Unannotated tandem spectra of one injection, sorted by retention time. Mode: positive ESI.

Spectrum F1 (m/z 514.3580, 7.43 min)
89.061[60]; 98.954[40]; 107.967[42]; 110.977[46]; 113.001[39]; 114.090[42]; 115.076[75]; 117.092[100]; 129.017[56]; 144.068[42]; 161.058[41]; 165.100[44]; 172.096[69]; 175.135[40]; 177.119[40]; 182.061[47]; 186.121[64]; 198.118[50]; 206.159[40]; 212.972[47]; 255.159[53]; 275.184[43]; 288.933[40]; 313.201[66]; 314.196[44]; 341.294[39]; 353.280[45]; 364.887[47]; 371.239[69]; 384.895[43]; 389.254[43]; 390.247[40]; 429.280[44]; 447.289[51]; 499.943[45]; 505.326[53]

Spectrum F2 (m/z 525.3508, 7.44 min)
87.046[2]; 103.077[2]; 117.091[2]; 137.029[1]; 143.066[2]; 161.117[2]; 164.926[4]; 172.093[1]; 177.051[2]; 187.112[1]; 223.001[2]; 231.092[1]; 233.178[2]; 251.089[2]; 254.100[1]; 301.217[1]; 331.210[2]; 387.254[1]; 464.807[2]; 469.228[3]; 477.286[1]; 522.830[2]; 523.307[2]; 523.628[2]; 525.350[100]

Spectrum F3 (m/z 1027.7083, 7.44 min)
107.963[2]; 117.091[3]; 118.103[2]; 128.954[2]; 172.093[2]; 176.127[2]; 195.026[2]; 253.141[2]; 257.056[2]; 268.116[2]; 269.139[2]; 270.079[2]; 273.212[2]; 298.174[2]; 328.834[2]; 349.254[2]; 408.302[2]; 430.236[2]; 435.174[2]; 445.764[2]; 455.951[2]; 465.291[2]; 468.806[2]; 470.780[2]; 487.148[2]; 642.351[2]; 642.507[2]; 645.251[2]; 690.977[2]; 793.528[2]; 823.409[2]; 896.629[2]; 922.997[2]; 928.459[2]; 966.405[2]; 1027.712[100]

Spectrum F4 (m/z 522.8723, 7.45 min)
103.075[63]; 105.068[39]; 117.091[100]; 131.072[73]; 132.075[35]; 153.051[33]; 167.109[34]; 175.132[56]; 181.104[37]; 204.126[45]; 233.173[47]; 240.042[35]; 255.143[39]; 315.194[45]; 345.197[37]; 347.174[40]; 351.056[36]; 371.234[35]; 385.213[40]; 389.251[42]; 396.147[34]; 403.223[34]; 424.847[35]; 429.274[43]; 443.261[43]; 447.293[34]; 505.338[46]; 519.966[40]; 521.303[40]

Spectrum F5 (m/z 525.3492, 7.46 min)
100.083[1]; 117.092[3]; 135.087[2]; 158.082[1]; 158.107[1]; 186.911[1]; 253.125[1]; 254.103[2]; 263.132[2]; 292.156[1]; 310.196[2]; 313.198[3]; 331.212[2]; 389.243[2]; 449.209[1]; 489.912[1]; 513.756[1]; 522.331[2]; 525.351[100]

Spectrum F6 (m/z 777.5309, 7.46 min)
87.046[1]; 89.061[1]; 102.068[3]; 109.102[1]; 117.087[1]; 144.071[1]; 147.086[1]; 157.049[2]; 157.127[2]; 164.021[1]; 166.095[1]; 185.113[1]; 186.112[2]; 188.109[1]; 190.088[1]; 190.123[1]; 198.120[1]; 202.222[1]; 235.128[1]; 317.200[1]; 358.836[1]; 359.197[1]; 371.245[1]; 427.359[1]; 438.299[1]; 457.293[1]; 501.705[1]; 509.484[1]; 612.921[1]; 677.378[1]; 691.323[1]; 735.490[2]; 763.040[1]; 775.018[3]; 775.995[2]; 777.531[100]

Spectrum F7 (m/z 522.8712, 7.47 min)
103.074[25]; 117.092[84]; 131.071[100]; 154.078[29]; 164.921[22]; 175.132[23]; 191.183[32]; 197.107[29]; 203.110[25]; 232.136[52]; 252.152[25]; 255.152[30]; 256.168[22]; 268.122[27]; 274.176[22]; 307.169[27]; 313.204[33]; 332.215[22]; 336.824[25]; 341.221[22]; 371.237[36]; 385.217[23]; 389.245[23]; 415.989[26]; 429.286[33]; 521.344[24]

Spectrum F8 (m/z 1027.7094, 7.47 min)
99.081[2]; 117.091[2]; 118.097[2]; 135.004[2]; 142.947[1]; 163.116[2]; 166.085[1]; 172.096[2]; 176.136[3]; 216.035[2]; 225.126[1]; 234.195[2]; 267.163[2]; 317.706[1]; 351.954[2]; 457.251[2]; 484.899[1]; 492.688[1]; 509.740[1]; 554.800[1]; 555.606[1]; 649.455[2]; 671.832[2]; 735.390[1]; 756.376[2]; 758.894[1]; 776.976[1]; 877.809[1]; 902.312[1]; 1013.879[1]; 1017.282[1]; 1022.774[2]; 1023.601[1]; 1023.770[2]; 1024.759[2]; 1027.708[100]

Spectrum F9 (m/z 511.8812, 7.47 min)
97.064[39]; 115.076[36]; 117.092[100]; 123.041[37]; 151.001[40]; 161.103[41]; 172.100[71]; 175.131[64]; 184.054[41]; 186.106[36]; 196.975[38]; 208.030[38]; 209.130[38]; 234.152[42]; 240.088[40]; 283.116[39]; 289.207[38]; 297.121[37]; 299.935[43]; 313.201[54]; 331.214[41]; 343.220[37]; 372.959[38]; 389.257[62]; 409.808[38]; 413.361[38]; 417.170[45]; 429.276[48]; 430.290[71]; 438.307[38]; 448.295[47]; 455.339[37]; 465.163[36]; 474.345[48]; 505.346[41]; 509.315[41]

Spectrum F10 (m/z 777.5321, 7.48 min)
102.069[1]; 108.087[1]; 115.076[1]; 117.091[1]; 120.989[1]; 133.090[1]; 146.087[1]; 157.127[1]; 158.124[1]; 158.961[1]; 167.111[1]; 172.107[1]; 186.102[1]; 232.127[1]; 265.162[1]; 269.854[1]; 309.856[1]; 319.957[1]; 345.198[1]; 390.257[1]; 439.303[1]; 447.288[2]; 584.397[1]; 600.750[1]; 624.423[1]; 647.450[1]; 663.294[1]; 665.067[1]; 709.479[1]; 713.106[1]; 735.497[1]; 758.581[1]; 774.496[1]; 774.877[1]; 774.985[1]; 777.532[100]

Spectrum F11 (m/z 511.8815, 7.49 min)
104.082[60]; 117.093[85]; 144.102[43]; 168.118[49]; 172.095[55]; 174.126[48]; 175.133[78]; 186.110[44]; 208.091[52]; 215.147[41]; 217.053[42]; 222.150[40]; 233.180[42]; 255.150[62]; 270.066[53]; 284.875[45]; 289.143[42]; 292.224[56]; 313.205[70]; 331.167[41]; 331.208[92]; 340.839[42]; 347.203[45]; 351.212[47]; 371.238[93]; 389.247[82]; 429.278[100]; 447.297[59]; 448.291[45]; 469.370[42]; 487.323[60]; 488.326[45]; 505.317[49]; 506.338[45]

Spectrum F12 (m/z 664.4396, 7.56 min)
99.084[10]; 107.961[7]; 115.080[9]; 133.085[15]; 135.108[10]; 142.097[10]; 146.091[8]; 151.083[12]; 155.104[9]; 168.109[11]; 173.096[7]; 177.110[15]; 180.113[8]; 180.898[7]; 187.096[10]; 190.120[12]; 208.131[7]; 210.112[7]; 211.113[7]; 221.135[7]; 225.218[7]; 227.144[9]; 248.205[8]; 269.224[9]; 291.147[8]; 304.174[7]; 312.954[7]; 341.209[7]; 343.221[9]; 365.289[8]; 451.398[9]; 620.227[8]; 660.333[8]; 661.922[9]; 664.436[100]

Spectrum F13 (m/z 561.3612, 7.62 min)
102.071[6]; 103.076[6]; 104.078[4]; 115.072[4]; 117.057[6]; 117.093[7]; 124.078[5]; 133.081[5]; 146.097[5]; 172.093[6]; 173.104[5]; 175.113[4]; 177.114[4]; 189.113[7]; 226.087[4]; 239.094[5]; 254.103[5]; 254.154[5]; 272.155[4]; 277.031[4]; 281.156[4]; 288.035[4]; 296.077[4]; 411.250[6]; 415.952[4]; 438.301[5]; 456.201[4]; 525.346[31]; 525.850[24]; 526.353[6]; 526.860[5]; 550.379[5]; 558.346[5]; 559.347[5]; 559.516[6]; 561.360[100]

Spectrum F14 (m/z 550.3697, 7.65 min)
80.946[11]; 102.069[13]; 103.078[15]; 115.076[13]; 117.093[12]; 127.047[14]; 131.070[100]; 162.056[12]; 163.103[12]; 164.933[12]; 172.094[20]; 186.145[12]; 214.131[13]; 226.066[10]; 233.174[15]; 241.079[13]; 254.098[11]; 255.154[18]; 271.099[10]; 271.155[12]; 279.162[10]; 291.215[16]; 327.180[13]; 331.208[11]; 437.242[17]; 443.267[15]; 447.302[10]; 448.284[12]; 461.260[14]; 469.169[12]; 487.325[17]; 506.341[10]; 519.630[15]; 524.345[11]; 533.285[11]; 533.366[18]

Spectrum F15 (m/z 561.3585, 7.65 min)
101.059[6]; 102.073[5]; 103.075[9]; 117.087[5]; 131.071[10]; 166.108[5]; 172.094[6]; 173.108[5]; 175.126[5]; 189.114[5]; 191.180[6]; 195.118[5]; 201.078[5]; 219.137[5]; 233.173[4]; 254.099[8]; 254.167[4]; 327.213[6]; 362.062[5]; 389.236[5]; 438.802[4]; 443.263[5]; 445.281[5]; 458.305[5]; 491.290[5]; 492.308[5]; 496.349[5]; 501.302[4]; 518.322[4]; 525.351[38]; 525.425[4]; 525.851[30]; 526.356[6]; 533.339[5]; 542.047[5]; 561.362[100]

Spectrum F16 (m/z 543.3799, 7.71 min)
97.067[27]; 99.081[19]; 115.074[33]; 117.092[100]; 146.114[19]; 164.926[38]; 168.120[18]; 175.135[41]; 186.120[28]; 189.009[21]; 190.113[18]; 193.146[19]; 233.173[32]; 234.176[18]; 235.078[19]; 237.094[19]; 254.103[17]; 255.157[30]; 273.163[27]; 292.220[17]; 313.198[17]; 314.198[30]; 323.899[21]; 331.212[52]; 371.236[45]; 371.881[19]; 389.250[84]; 391.267[17]; 429.284[50]; 447.288[26]; 449.306[17]; 474.800[18]; 487.322[38]; 506.344[19]

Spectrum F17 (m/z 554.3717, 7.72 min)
103.075[1]; 115.078[1]; 117.090[8]; 124.081[2]; 131.075[2]; 142.949[1]; 144.073[1]; 146.094[1]; 172.098[3]; 175.133[3]; 176.138[2]; 207.784[1]; 251.048[1]; 331.208[1]; 345.187[1]; 371.244[2]; 389.248[2]; 427.178[1]; 487.338[1]; 492.662[1]; 505.342[2]; 524.856[1]; 552.213[1]; 554.371[100]

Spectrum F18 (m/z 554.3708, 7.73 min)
88.050[2]; 101.059[2]; 117.089[3]; 146.102[2]; 166.096[2]; 168.136[1]; 169.106[2]; 193.112[2]; 233.180[3]; 254.104[2]; 254.148[1]; 298.806[1]; 314.218[2]; 331.207[2]; 380.736[2]; 389.255[3]; 390.268[1]; 485.854[2]; 496.325[2]; 506.338[2]; 517.354[2]; 547.500[1]; 551.359[2]; 554.371[100]

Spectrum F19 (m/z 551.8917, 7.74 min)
99.088[42]; 101.099[38]; 102.065[50]; 115.082[26]; 117.091[93]; 131.065[30]; 133.990[27]; 144.076[43]; 164.923[28]; 169.114[27]; 172.097[31]; 175.136[100]; 202.128[27]; 209.139[28]; 232.132[35]; 233.178[39]; 255.156[36]; 313.196[56]; 329.198[27]; 389.255[53]; 395.229[26]; 487.323[32]

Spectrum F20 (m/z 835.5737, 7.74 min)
87.060[1]; 90.975[1]; 133.087[1]; 144.078[1]; 146.092[1]; 155.094[1]; 157.118[3]; 158.124[1]; 159.133[1]; 177.122[1]; 183.114[1]; 193.114[2]; 200.129[1]; 207.781[1]; 210.117[1]; 215.162[1]; 221.200[1]; 226.964[1]; 233.187[1]; 271.208[1]; 307.889[1]; 416.743[1]; 425.335[1]; 433.335[1]; 467.979[1]; 482.071[1]; 485.267[1]; 505.207[1]; 519.259[1]; 641.429[1]; 661.355[1]; 729.498[1]; 794.530[1]; 800.729[1]; 832.530[1]; 835.573[100]

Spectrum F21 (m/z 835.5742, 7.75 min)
98.980[1]; 107.969[1]; 123.120[1]; 124.077[1]; 133.088[1]; 144.078[1]; 146.094[1]; 151.087[1]; 153.102[1]; 157.101[1]; 158.129[1]; 164.113[1]; 168.110[1]; 189.127[1]; 190.118[1]; 212.142[1]; 213.169[1]; 243.123[1]; 328.044[1]; 336.985[1]; 364.139[1]; 374.847[1]; 430.971[1]; 444.985[1]; 487.227[1]; 487.341[1]; 505.113[1]; 587.540[1]; 608.410[1]; 644.938[1]; 647.678[1]; 734.741[1]; 830.773[1]; 833.049[1]; 834.051[1]; 835.576[100]

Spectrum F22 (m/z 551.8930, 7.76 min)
85.101[52]; 90.975[41]; 91.064[39]; 103.078[43]; 115.077[56]; 117.090[100]; 118.096[40]; 119.103[51]; 133.084[79]; 166.095[46]; 172.097[76]; 175.129[77]; 190.118[40]; 210.123[43]; 232.934[44]; 254.101[60]; 255.159[55]; 261.145[39]; 313.199[95]; 313.267[40]; 331.205[68]; 360.902[40]; 389.246[70]; 473.354[42]; 484.304[47]; 509.179[40]; 545.372[54]

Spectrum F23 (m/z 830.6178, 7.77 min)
99.078[39]; 100.086[29]; 102.067[35]; 115.076[76]; 117.092[35]; 124.084[52]; 133.089[37]; 142.095[33]; 144.083[45]; 146.091[36]; 152.083[38]; 157.122[100]; 158.127[40]; 175.129[43]; 177.114[41]; 179.114[29]; 199.137[31]; 203.129[30]; 210.123[43]; 215.166[98]; 219.182[32]; 227.144[39]; 249.111[29]; 253.157[29]; 254.098[38]; 254.189[31]; 287.890[38]; 290.080[33]; 291.117[32]; 409.993[40]; 497.869[31]; 505.350[36]; 781.165[31]; 790.991[53]; 817.662[34]; 830.620[99]

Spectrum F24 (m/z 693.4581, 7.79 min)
90.063[7]; 95.088[4]; 102.068[9]; 117.018[5]; 117.090[9]; 124.081[7]; 131.076[5]; 133.084[18]; 144.076[10]; 151.084[9]; 164.939[6]; 168.110[7]; 177.114[10]; 188.107[8]; 190.118[6]; 197.790[5]; 207.131[4]; 209.096[6]; 210.115[4]; 212.128[5]; 221.141[6]; 222.144[4]; 227.132[5]; 232.120[5]; 254.138[7]; 255.152[7]; 261.144[6]; 271.168[6]; 284.815[4]; 301.163[7]; 335.202[5]; 356.196[5]; 357.220[5]; 428.223[6]; 679.467[5]; 693.452[100]

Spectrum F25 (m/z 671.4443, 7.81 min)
89.058[10]; 108.087[6]; 117.090[8]; 121.068[6]; 125.100[5]; 131.090[5]; 133.087[20]; 146.094[9]; 169.106[5]; 172.098[8]; 177.114[14]; 197.122[5]; 207.789[5]; 233.169[7]; 235.156[7]; 257.132[6]; 271.217[5]; 279.212[6]; 281.086[5]; 323.201[5]; 332.151[5]; 353.156[6]; 419.296[6]; 439.786[5]; 466.292[5]; 505.343[6]; 525.348[7]; 525.858[9]; 563.370[9]; 564.366[6]; 577.042[5]; 609.759[5]; 620.400[6]; 668.403[5]; 669.415[5]; 671.443[100]

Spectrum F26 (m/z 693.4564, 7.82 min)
80.054[17]; 89.060[21]; 91.060[15]; 94.073[16]; 102.068[19]; 115.076[20]; 117.090[22]; 124.078[19]; 133.085[82]; 134.093[15]; 146.093[25]; 149.089[18]; 155.099[15]; 164.100[27]; 166.103[23]; 172.096[26]; 177.114[40]; 178.115[19]; 183.115[14]; 187.098[15]; 188.102[29]; 190.117[14]; 198.120[26]; 210.117[14]; 213.787[14]; 216.122[15]; 221.140[21]; 227.133[15]; 232.140[16]; 250.167[14]; 254.139[23]; 281.192[14]; 362.820[14]; 621.402[15]; 633.855[15]; 693.456[100]

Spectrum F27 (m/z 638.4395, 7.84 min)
87.046[11]; 89.059[18]; 90.063[13]; 102.068[12]; 124.084[15]; 131.070[9]; 133.087[100]; 134.088[15]; 146.102[11]; 153.107[12]; 164.924[9]; 166.093[13]; 172.104[10]; 175.153[10]; 188.098[9]; 191.130[14]; 193.135[9]; 197.139[9]; 209.136[10]; 212.125[9]; 213.111[9]; 232.137[10]; 244.159[15]; 249.140[12]; 254.142[16]; 273.248[9]; 290.188[10]; 321.352[9]; 331.215[9]; 410.931[10]; 489.274[10]; 561.360[9]; 584.387[9]; 622.418[11]; 627.385[10]; 635.920[12]

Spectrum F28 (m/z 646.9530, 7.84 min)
94.912[21]; 102.070[43]; 103.037[30]; 124.079[19]; 131.085[19]; 133.087[100]; 135.122[20]; 147.070[31]; 153.171[23]; 155.088[20]; 157.122[32]; 159.105[19]; 163.126[24]; 166.090[25]; 172.097[33]; 175.134[18]; 190.119[21]; 191.126[39]; 193.137[18]; 194.131[18]; 210.118[18]; 212.148[19]; 217.196[20]; 223.142[18]; 271.149[26]; 369.252[18]; 387.230[22]; 405.251[33]; 420.062[18]; 494.406[18]; 496.320[18]; 505.341[21]; 522.320[20]; 558.046[23]; 563.373[22]; 628.663[18]

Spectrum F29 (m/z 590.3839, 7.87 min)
81.073[6]; 99.085[6]; 102.069[7]; 103.078[6]; 107.087[7]; 115.077[7]; 117.053[6]; 118.059[5]; 119.094[6]; 124.083[7]; 131.070[21]; 132.075[6]; 146.100[7]; 158.963[5]; 161.121[8]; 164.928[5]; 165.090[6]; 166.093[7]; 222.969[5]; 245.117[6]; 284.878[6]; 303.198[6]; 328.834[5]; 331.214[6]; 387.223[5]; 400.762[5]; 403.226[7]; 409.347[44]; 410.348[18]; 546.212[6]; 554.368[26]; 554.869[28]; 555.374[18]; 559.677[6]; 587.656[6]; 590.382[100]

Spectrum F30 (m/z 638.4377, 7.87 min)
89.060[17]; 102.069[17]; 111.072[15]; 117.091[28]; 120.077[13]; 133.087[100]; 134.084[18]; 147.096[12]; 150.100[13]; 155.110[16]; 158.087[17]; 177.113[18]; 188.106[15]; 189.165[19]; 190.961[12]; 191.130[20]; 199.122[13]; 209.780[13]; 221.137[18]; 254.094[16]; 263.904[14]; 290.056[12]; 347.203[14]; 349.181[16]; 372.276[13]; 388.233[14]; 389.256[19]; 453.183[12]; 461.042[18]; 467.305[14]; 563.328[12]; 605.408[12]; 634.910[22]; 635.419[15]; 635.909[15]; 636.893[16]

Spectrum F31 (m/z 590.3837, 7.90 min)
86.062[4]; 103.073[10]; 107.085[6]; 117.074[5]; 117.089[5]; 132.073[4]; 133.084[6]; 145.053[4]; 146.095[4]; 161.113[4]; 168.107[5]; 175.132[5]; 183.114[6]; 185.782[4]; 233.177[5]; 256.167[4]; 282.317[7]; 285.184[4]; 287.172[4]; 300.303[6]; 317.190[5]; 320.064[4]; 327.177[6]; 345.191[5]; 347.218[5]; 357.222[5]; 409.347[73]; 410.352[37]; 411.351[8]; 549.983[5]; 554.367[27]; 554.871[15]; 555.385[11]; 555.876[7]; 583.412[5]; 590.380[100]

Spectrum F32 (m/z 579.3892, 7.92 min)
87.062[19]; 103.075[18]; 115.081[18]; 117.093[68]; 118.092[16]; 131.071[100]; 132.073[23]; 146.093[30]; 150.074[17]; 159.013[19]; 175.133[22]; 177.112[21]; 188.106[18]; 233.176[53]; 254.104[41]; 261.172[18]; 273.166[23]; 327.176[23]; 328.183[17]; 343.229[17]; 345.185[17]; 357.323[20]; 372.245[18]; 389.256[17]; 396.012[17]; 406.811[17]; 416.155[17]; 461.277[23]; 501.303[19]; 504.318[18]; 519.331[17]; 551.345[16]; 559.348[20]; 561.354[18]; 563.385[17]

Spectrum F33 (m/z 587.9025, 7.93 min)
82.946[17]; 102.069[18]; 111.119[20]; 114.094[21]; 119.088[19]; 121.105[17]; 124.079[18]; 131.068[40]; 168.103[28]; 189.161[24]; 190.122[18]; 221.788[18]; 232.130[18]; 247.151[22]; 264.271[30]; 265.275[20]; 275.164[26]; 279.821[19]; 317.178[17]; 361.159[18]; 385.220[23]; 392.140[19]; 409.344[84]; 410.345[26]; 452.265[17]; 526.793[19]; 546.844[17]; 554.369[100]; 554.867[51]; 555.383[19]; 558.021[39]; 570.464[38]; 571.454[23]; 584.911[26]; 585.403[19]; 586.318[17]

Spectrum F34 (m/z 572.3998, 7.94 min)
80.054[29]; 99.081[28]; 102.072[23]; 117.092[35]; 118.095[24]; 119.098[20]; 146.095[26]; 150.084[20]; 164.928[21]; 169.095[23]; 173.960[27]; 175.134[100]; 190.115[28]; 231.083[21]; 232.082[21]; 232.912[21]; 243.144[23]; 254.100[35]; 254.145[23]; 255.156[32]; 291.215[22]; 311.184[20]; 313.205[27]; 323.190[25]; 332.206[22]; 360.260[20]; 363.267[34]; 371.236[34]; 373.267[26]; 389.246[51]; 390.248[31]; 429.275[30]; 446.087[20]; 487.325[24]; 563.377[41]; 564.382[24]

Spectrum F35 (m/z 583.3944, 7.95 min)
81.068[2]; 102.065[3]; 103.076[3]; 117.091[5]; 118.099[2]; 124.081[2]; 140.090[2]; 146.098[2]; 172.101[2]; 173.077[2]; 177.112[2]; 205.147[2]; 237.161[2]; 238.133[2]; 244.175[2]; 313.191[2]; 363.240[2]; 371.238[3]; 389.249[3]; 447.285[2]; 467.304[2]; 487.331[3]; 487.380[2]; 558.019[3]; 563.366[2]; 583.391[100]

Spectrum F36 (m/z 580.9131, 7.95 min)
101.059[31]; 102.066[74]; 103.074[32]; 117.091[100]; 131.070[88]; 133.083[24]; 146.093[25]; 164.920[26]; 172.096[26]; 175.133[73]; 187.123[25]; 214.131[32]; 215.141[26]; 233.173[55]; 247.182[25]; 254.102[33]; 256.158[27]; 261.039[25]; 313.200[29]; 331.220[28]; 363.247[33]; 371.235[30]; 389.246[29]; 390.261[24]; 447.293[46]; 505.338[45]; 578.868[31]; 579.351[35]

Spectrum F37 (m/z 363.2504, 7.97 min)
158.084[10]; 159.076[10]; 159.116[8]; 164.085[11]; 164.143[7]; 164.929[13]; 171.119[7]; 193.060[8]; 193.119[8]; 194.849[7]; 214.113[7]; 221.111[9]; 228.140[8]; 229.054[6]; 240.125[9]; 249.105[7]; 260.899[6]; 271.103[10]; 272.873[6]; 277.120[9]; 280.170[8]; 281.032[7]; 288.102[6]; 295.099[7]; 299.191[10]; 305.226[7]; 307.174[9]; 314.863[7]; 316.000[6]; 320.989[7]; 323.895[8]; 331.083[7]; 334.253[8]; 361.136[13]; 361.216[6]; 363.251[100]

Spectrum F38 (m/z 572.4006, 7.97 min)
83.038[13]; 87.046[16]; 89.062[15]; 99.085[12]; 102.066[16]; 114.094[13]; 117.090[100]; 118.097[29]; 124.081[13]; 144.074[20]; 157.129[15]; 175.133[45]; 183.106[13]; 186.126[23]; 196.102[13]; 233.175[25]; 255.158[22]; 267.010[13]; 275.227[13]; 291.232[12]; 313.201[38]; 331.210[22]; 371.243[35]; 389.254[33]; 429.281[30]; 430.298[13]; 431.099[16]; 447.294[28]; 448.298[18]; 487.325[33]; 505.328[34]; 524.869[13]; 545.365[17]; 546.363[14]; 563.373[20]; 565.387[13]

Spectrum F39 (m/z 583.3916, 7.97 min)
89.057[2]; 103.073[2]; 117.091[4]; 124.083[1]; 129.096[1]; 146.092[3]; 166.089[1]; 168.113[1]; 180.102[1]; 186.129[2]; 210.117[1]; 233.176[2]; 255.157[2]; 313.194[2]; 331.208[2]; 389.252[2]; 540.424[1]; 558.017[2]; 562.073[1]; 563.377[2]; 583.391[100]

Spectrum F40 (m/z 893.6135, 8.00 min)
101.061[2]; 122.065[1]; 124.077[2]; 144.074[1]; 164.102[1]; 166.089[1]; 172.098[2]; 175.092[1]; 175.132[1]; 177.114[2]; 189.176[1]; 210.114[1]; 215.141[1]; 219.146[1]; 230.135[2]; 232.130[1]; 261.146[1]; 265.166[1]; 285.846[1]; 299.880[1]; 325.288[1]; 375.206[1]; 391.192[1]; 408.260[1]; 479.242[1]; 552.092[2]; 563.327[2]; 601.384[2]; 700.058[2]; 707.333[1]; 793.057[1]; 889.666[2]; 891.098[2]; 891.433[2]; 891.479[2]; 893.616[100]

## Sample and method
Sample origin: Bacillus pumilus with Zea mays
MS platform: maXis
Preparation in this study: Rhizosphere extracted with 80% methanol; maXis QTOF, C18 column, positive mode, 5 µL injection.
Sample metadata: method: C18 column, positive mode, maXis; material: maize rhizosphere; extract: 80% methanol; treatment: Bacillus pumilus inoculation
Title: 2015 10 05 BacilliInteractions
Keywords: Bacillus Interaction Rhizosphere, Maize
Accession: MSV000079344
